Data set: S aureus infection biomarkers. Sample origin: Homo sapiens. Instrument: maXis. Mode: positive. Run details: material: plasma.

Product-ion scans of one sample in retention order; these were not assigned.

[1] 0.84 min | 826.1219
strong (>30%): 622.0300 188.0697
medium (5-30%): 623.0335 205.0973

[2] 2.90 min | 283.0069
strong (>30%): 223.9693 117.0556 225.9692 143.0704
medium (5-30%): 158.0829 169.0510 145.0504 265.9834 131.0737 211.9905 221.9908 141.0565 157.0703 187.0614 118.0597 222.9766 209.9705 267.9769 220.9875 144.0449 221.9553 89.0344 93.0614 234.0432 144.0741 197.9730 224.9759
weak (<5%): 169.0175

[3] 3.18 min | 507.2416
strong (>30%): 332.1641
medium (5-30%): 333.1660 192.1171

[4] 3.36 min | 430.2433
strong (>30%): 216.1217
medium (5-30%): 159.0641 115.0380 217.1255 123.1141 242.1384 99.0416 430.2428 102.0929 216.0870

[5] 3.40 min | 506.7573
strong (>30%): 129.1002 226.1172
medium (5-30%): 213.0880 84.0812 244.1292 216.1334 215.1382 102.0552 240.1340 209.0909 185.0916 120.0740 341.1836 215.0995 258.1549 344.1214 104.0502 130.1035 247.0730 197.1297 139.0858 260.1941 332.1666 129.0656 222.1238 198.1281 347.2361 387.2037

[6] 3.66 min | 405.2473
strong (>30%): 405.2459
medium (5-30%): 277.0890 207.0564 233.0663 403.2190 133.0867
weak (<5%): 251.0849 403.1876 177.1107 403.7118 403.1153 234.0812 299.1024 365.1414 347.1408

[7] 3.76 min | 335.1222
strong (>30%): 255.1117
medium (5-30%): 227.1165 240.0895 256.1172 227.0810 212.0949 203.0823 241.0940 160.0425 228.1231 218.0803 213.0995 114.0355 106.0642 136.0715 187.0845 175.0865 239.0854 157.0725 199.1196 210.0934 198.0781 268.0845 182.0981
weak (<5%): 175.0574 238.0853 283.1056 134.0571

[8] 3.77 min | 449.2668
strong (>30%): 449.2699
medium (5-30%): 255.2206 277.0932 447.2243 187.1409 145.0982
weak (<5%): 81.0700 159.1131 207.0486 426.2207

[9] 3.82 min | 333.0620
strong (>30%): 241.0959 226.0740 213.1012 255.1113 283.1085
medium (5-30%): 240.0900 242.1004 212.0965 227.1172 229.0973 227.0760 198.0803 333.0594 225.0653 210.0912 211.0904 170.0907 184.1013 256.1164
weak (<5%): 209.1057 214.1038 237.0975 199.1200 199.0861

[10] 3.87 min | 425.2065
strong (>30%): 393.1807 148.0741 222.0900 166.0833 394.1830
medium (5-30%): 194.0961 174.0918 167.0939 184.0759 192.0986 210.1134 124.0762 196.0770 138.0921 108.0820 375.1734 192.0745 182.1124 223.0961 154.0869
weak (<5%): 283.1424 149.0700 100.0765 195.0941 179.0743

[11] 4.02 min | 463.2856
strong (>30%): 203.0695 288.1584 463.2885
medium (5-30%): 289.1646 204.0707 137.0599
weak (<5%): 175.0742

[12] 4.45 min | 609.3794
strong (>30%): 180.1003 609.3828 358.1890
medium (5-30%): 357.1825 303.1692 359.1889 181.1007 304.1695 182.0819 606.3456 484.2563 301.1439 483.2890
weak (<5%): 264.0091 243.0076 303.1333 124.0727 464.2335 483.2626

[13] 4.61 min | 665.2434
strong (>30%): 315.1322 315.0959 233.0915 188.0690
medium (5-30%): 316.1353 205.0956 333.1081 443.1413 215.0816 622.0240 316.0982 187.0864 232.0863 425.1345 234.0988 163.0576 325.1175 189.1037 238.0731 291.0877 241.0951 162.0516 129.1002 242.1157 206.0977 161.0737
weak (<5%): 297.0873 173.0693

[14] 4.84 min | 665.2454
strong (>30%): 315.1311 315.0968 188.0687 443.1471 529.2068 205.0954 511.1954 528.1939 229.0973
medium (5-30%): 333.1086 233.0894 172.0740 316.1332 341.1097 425.1348 467.2082 215.0793 512.1981 426.1383 483.2007 269.0895 493.1840 451.1718 187.0900 291.0954 587.2180 256.0928 189.0749

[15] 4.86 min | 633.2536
strong (>30%): 299.1376 300.1404
medium (5-30%): 615.2512 427.1497 311.1371 633.2524 301.1247 429.1657 616.2359 227.1142 159.0876 239.1207 287.1033 524.2070 326.1305 205.0934 345.1441 233.0890 120.0795
weak (<5%): 86.0913

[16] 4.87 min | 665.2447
strong (>30%): 315.0973 315.1318 188.0706 233.0893
medium (5-30%): 205.0977 443.1456 425.1265 232.0847 215.0812 511.1946 622.0373 528.2001 291.0955 187.0887 333.1077 529.2125 316.0989 316.1375 530.2062 172.0730 230.1034 229.0997 269.0936 234.0897 467.1953 587.2188 287.1402 206.1017

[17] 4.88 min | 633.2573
strong (>30%): 299.1389
medium (5-30%): 300.1488 190.0871 427.1448 429.1643 633.2666 148.0771 317.1068 470.1522 326.1283 251.1082 597.2546 412.1534 271.1020 615.2270 129.0993 199.1053

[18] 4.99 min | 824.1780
strong (>30%): 207.1114 120.0791 235.1077
medium (5-30%): 136.0745 129.1032 159.0845 244.0902 208.1172 310.1749 382.1788 110.0669 355.1937 173.1291 130.0664 337.1870 240.1356 300.1525 233.1678
weak (<5%): 201.0863 155.0830 121.0801 103.0527 199.1032 162.0890 227.0670 258.1437 226.1217 536.2611

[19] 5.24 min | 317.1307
strong (>30%): 299.1394 239.1181 271.1441 225.1003
medium (5-30%): 300.1378 135.0915 212.1250 163.0848 189.1027 226.1110 211.1201 255.1127 240.1246 257.1219 149.0721 284.1161 224.0944 197.1100 243.1113 159.0919 199.0854 146.0593 188.0947 162.0526 198.0894 212.0924 283.1047 227.1170

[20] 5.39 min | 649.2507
strong (>30%): 299.1369
medium (5-30%): 326.1334 445.1993 300.1401 331.1215 225.1000 315.1789 366.1558 413.1583 205.1008 285.1229 240.1336 301.1382 315.1278 443.1782 325.1363
weak (<5%): 355.1887 427.1895 115.0395 190.0823 371.1580 349.1343 188.0675 441.1653 226.1200 445.1634 136.0236 233.0753

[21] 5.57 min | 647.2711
strong (>30%): 299.1382
medium (5-30%): 300.1423 647.2705 441.1632 301.1173 190.0858 443.1825 255.1127 327.1303 205.0972 286.1279
weak (<5%): 442.1691 285.1262 413.1683 207.1118 271.1436

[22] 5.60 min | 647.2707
strong (>30%): 299.1380
medium (5-30%): 300.1404 327.1310 255.1131 647.2696 443.1773 441.1653 301.1175 190.0856 205.0973 286.1279
weak (<5%): 413.1696 271.1082 313.1543

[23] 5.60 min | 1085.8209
strong (>30%): 288.1538 136.0749 120.0788
medium (5-30%): 440.2162 169.0963 416.2144 216.0963 129.1002 289.1536 270.1403 398.1987 311.1376 400.2313 441.2208 248.1240 687.3618 383.1934 287.1370 529.2659 379.1638 141.1007 283.1423 511.2489 219.1466 251.0982 269.1255 539.2624 247.1467

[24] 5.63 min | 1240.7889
strong (>30%): 288.1555
medium (5-30%): 440.2147 416.2122 136.0730 120.0801 289.1587 169.0943 248.1281 270.1428 398.1986 129.0981 141.0989 574.2897 382.2046 311.1632 422.2011 417.2157 287.1309 400.2189 141.0674 230.1168 383.1939 251.0989 219.1486 229.1222
weak (<5%): 271.1579 360.1668 201.1196

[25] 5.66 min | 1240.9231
strong (>30%): 288.1547
medium (5-30%): 416.2129 120.0805 169.0971 270.1428 440.2104 289.1551 136.0734 216.0981 311.1747 141.1002 248.1209 400.2225 398.2034 184.0727 287.1336 417.2141 229.1193 398.1720 212.1005 422.2086 511.2458 441.2131 251.1062 129.0952 191.0996 271.1749 376.1714

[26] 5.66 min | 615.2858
strong (>30%): 313.1532
medium (5-30%): 314.1635 285.1220 557.1576 241.1322 299.1339 255.1155 558.1514 303.1202 301.1182 345.1755 394.9117 556.1567

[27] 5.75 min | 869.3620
strong (>30%): 455.1561
medium (5-30%): 456.1643 437.1913 120.0771 207.1110 288.1546 438.2010 400.2251 229.1143 457.1565 270.1404

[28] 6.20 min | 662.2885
strong (>30%): 313.1522
medium (5-30%): 314.1566 184.0719 255.1127 455.1806 457.1951 341.1487 662.2893 300.1478 190.0883 329.1445 315.1578 315.1335 456.1848
weak (<5%): 205.0956 425.1673 458.1946 423.1503 269.1247 162.0882 427.1872 298.1313 283.1078

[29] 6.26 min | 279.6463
strong (>30%): 184.0728 124.9994 190.9609 216.9754 104.1030
medium (5-30%): 172.9527 98.9832 181.0269 86.0969 136.9295 154.9412 146.9982 240.1049 189.0395 149.0174 162.9457 165.0119 198.9644 188.9272 135.9169 166.0607 228.9775 156.9474 217.0815 208.9741 270.1270 209.0883 157.0140

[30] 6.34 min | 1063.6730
strong (>30%): 520.3393 544.3395 184.0724
medium (5-30%): 545.3430 521.3430 104.1059 1063.6727 542.3202 502.3290
weak (<5%): 546.3458 526.3284 522.3464

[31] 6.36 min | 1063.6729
strong (>30%): 520.3389 544.3389 184.0722 104.1057 542.3223
medium (5-30%): 521.3427 545.3434 483.2477 543.3234 1063.6731 502.3275 522.3474 526.3286
weak (<5%): 546.3433 484.2519

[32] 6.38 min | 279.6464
strong (>30%): 184.0715 190.9629 104.1059 216.9774
medium (5-30%): 124.9992 136.9293 198.9653 228.9790 172.9548 180.9550 149.0099 112.9914 154.9408 166.0633 131.0010 118.9190 162.9476 240.1015 163.0118 258.0465 95.0835 185.0820 192.9549 167.0258
weak (<5%): 214.9632

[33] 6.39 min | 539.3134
strong (>30%): 483.2486 184.0727 146.9806
medium (5-30%): 104.1042 337.2697 484.2501 483.1870 161.1338 502.3202
weak (<5%): 258.0404 163.0243 439.2170 435.0044 337.2204 216.9790

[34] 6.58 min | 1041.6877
strong (>30%): 496.3386 546.3548 184.0723
medium (5-30%): 547.3583 497.3423 104.1060 1041.6870 478.3282
weak (<5%): 528.3450 498.3453 548.3609

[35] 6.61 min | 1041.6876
strong (>30%): 496.3391 546.3550 184.0724 104.1061
medium (5-30%): 497.3399 518.3188 522.3532 547.3608 544.3392 1041.6781 459.2536 485.2596 478.3272 545.3458 519.3272 548.3636
weak (<5%): 528.3392

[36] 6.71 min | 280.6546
strong (>30%): 184.0725 216.9768 190.9616
medium (5-30%): 104.1060 124.9980 228.9766 172.9541 162.9459 130.9998 136.9281 198.9652 154.9398 180.9567 149.0087 210.9663 192.9594 98.9830 86.0923 112.9899 240.1057 166.0645 167.0168
weak (<5%): 93.0706 185.0739 234.9842 258.0425 224.1085 216.9399

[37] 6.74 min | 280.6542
strong (>30%): 184.0721 104.1055 216.9772 190.9628
medium (5-30%): 112.9907 172.9512 124.9984 162.9460 198.9691 228.9784 136.9294 180.9570 154.9404 149.0078 210.9671 130.9991 181.0254 185.0778 166.0625 86.0934 105.1094
weak (<5%): 192.9580 240.1015

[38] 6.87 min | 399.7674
strong (>30%): 339.2184 321.2109
medium (5-30%): 184.0716 357.2307 163.0166 216.9788 331.2141 340.2168 313.2052 86.0912 172.9500 124.9996 295.1967 115.9631 264.2628 97.1041 332.2188 142.9887 243.1269 98.9803
weak (<5%): 317.1763 161.1312 258.0074 226.9429 216.9484

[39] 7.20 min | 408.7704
strong (>30%): 184.0723 264.2677
medium (5-30%): 124.9984 163.0150 185.0753 335.1699 262.2560 355.1906 174.9834 265.2671 86.0944 140.9842 235.0778 337.2141 191.0031 333.1473 168.0369 154.9742 156.9970 359.2457 161.0101
weak (<5%): 213.9779 118.9807 123.1182

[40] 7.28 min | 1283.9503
strong (>30%): 184.0722 524.3713
medium (5-30%): 760.5870 761.5912 1283.9515 525.3733 185.0770 104.1049

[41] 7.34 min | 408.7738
strong (>30%): 184.0702
medium (5-30%): 264.2688 163.0139 181.0257 124.9980 185.0727 265.2682 189.0044 264.2441 86.0796 336.1752 355.1900 354.1875 200.9844 86.0929 167.0321 214.9412 201.0267 157.0169 337.1791 174.9942 251.0857 262.2567 227.0528 170.9947 339.2285 264.2099 207.0501

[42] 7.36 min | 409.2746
strong (>30%): 184.0714
medium (5-30%): 124.9997 264.2660 354.1955 265.2685 255.0691 189.0029 337.2044 262.2465 86.0937 207.0149 174.9894 163.0161 166.9755 213.0384 335.1858 107.0847 155.0069 198.9689 203.0249
weak (<5%): 205.0110 167.0378 185.0696 208.1183 153.0211 186.0753 355.1965

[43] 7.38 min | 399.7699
strong (>30%): 339.2197
medium (5-30%): 321.2078 357.2306 184.0728 163.0136 311.2903 331.2172 340.2183 124.9992 313.2049 295.1980 181.0265 264.2632 312.2898 180.9517 262.2504 358.2254 86.0962 115.9590 317.1779 335.1907
weak (<5%): 187.1105 224.0987 116.9676 322.2208 296.9475 354.2267

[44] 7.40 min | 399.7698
strong (>30%): 339.2188
medium (5-30%): 357.2301 163.0144 184.0731 340.2227 311.2924 331.2152 313.2020 321.2077 339.1715 312.2901 331.9525 198.9681 216.9770 256.0074 343.2173 124.9989 264.2731
weak (<5%): 116.9708 262.2484 97.0982 335.2094 201.1682 98.9857 314.2094 185.0086 331.1772 332.2138

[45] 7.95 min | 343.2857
strong (>30%): 184.0733 264.2687 124.9979
medium (5-30%): 265.2731 185.0719 264.2384 98.9868

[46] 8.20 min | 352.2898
strong (>30%): 184.0723 264.2670
medium (5-30%): 124.9991 265.2721 185.0750
weak (<5%): 86.0954

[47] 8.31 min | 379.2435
strong (>30%): 184.0712 189.0031
medium (5-30%): 185.0061 174.9896 171.0301 199.0268 203.0229 170.9951 153.0207 193.0504 260.2344 149.0064 131.0006 132.9913 183.0239 264.2623 151.0112 198.9976 221.0759 190.9962 124.9972 195.0686 258.0009 181.0520 229.0394 209.0770 142.9991 159.0102

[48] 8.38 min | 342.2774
strong (>30%): 184.0716
medium (5-30%): 262.2507 124.9974 264.2671 86.0962 263.2510
weak (<5%): 98.9829

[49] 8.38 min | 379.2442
strong (>30%): 184.0719
medium (5-30%): 189.0045 262.2478 157.0150 124.9979 185.0099 203.0190 248.0941 260.0178 174.9903 157.0000 199.0246 167.0334 142.9983 260.2362 149.0085 116.9808 140.9800 190.1546 86.0989 185.0702 258.0147 171.0027 183.0319 165.0171 180.0347 236.0466 104.1063

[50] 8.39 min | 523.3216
strong (>30%): 184.0717 523.3227
medium (5-30%): 521.3108 467.2634 185.0767 521.3637
weak (<5%): 199.0031 465.2473 315.1527

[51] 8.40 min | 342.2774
strong (>30%): 184.0717
medium (5-30%): 264.2686 262.2551 124.9978 185.0780 236.2357 263.2490 86.0931
